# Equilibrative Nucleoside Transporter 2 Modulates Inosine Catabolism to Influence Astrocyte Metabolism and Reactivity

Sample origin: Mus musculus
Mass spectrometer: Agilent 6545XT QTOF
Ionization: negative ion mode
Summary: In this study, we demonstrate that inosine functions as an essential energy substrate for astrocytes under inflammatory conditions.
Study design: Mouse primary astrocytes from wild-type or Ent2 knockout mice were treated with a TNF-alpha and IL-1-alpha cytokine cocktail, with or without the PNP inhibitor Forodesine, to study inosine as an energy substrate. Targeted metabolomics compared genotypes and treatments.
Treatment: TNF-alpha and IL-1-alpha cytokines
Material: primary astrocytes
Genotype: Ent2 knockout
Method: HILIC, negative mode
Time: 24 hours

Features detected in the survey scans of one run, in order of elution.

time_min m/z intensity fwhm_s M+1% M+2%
13.37 80.9 3.8e2 13 - -
13.38 283.3 2.9e2 7 - -
13.48 78.9 3.2e2 8 - -
13.59 189.0 3.2e2 17 - -
13.60 80.9 3.3e2 21 - -
13.63 78.9 3.3e2 13 - -
13.69 191.0 2.9e2 4 - -
13.70 283.3 2.9e2 4 - -
13.76 69.0 3.4e2 2 - -
14.06 69.0 3.6e2 26 - -
14.14 121.0 3.1e2 5 - -
14.19 117.0 2.9e2 4 - -
14.33 121.0 3.1e2 5 - -
14.35 283.3 3.0e2 12 - -
14.51 283.3 2.8e2 3 - -
14.70 69.0 3.3e2 21 - -
14.71 283.3 3.0e2 4 - -
14.79 173.0 2.8e2 5 - -
14.79 80.9 2.8e2 12 - -
14.81 175.0 2.5e2 2 - -
14.91 69.0 3.4e2 14 - -
15.12 121.0 3.5e2 9 - -
15.13 69.0 2.9e2 3 - -
15.18 69.0 2.9e2 3 - -
15.20 283.3 2.7e2 6 - -
15.24 80.9 2.9e2 5 - -
15.25 173.0 2.8e2 5 - -
15.34 69.0 3.5e2 5 - -
15.44 80.9 2.6e2 6 - -
15.54 283.3 3.0e2 3 - -
15.60 69.0 3.1e2 9 - -
15.63 283.3 2.6e2 5 - -
15.76 113.0 2.7e2 4 - -
15.78 69.0 3.6e2 15 - -
15.80 234.0 3.1e2 6 - -
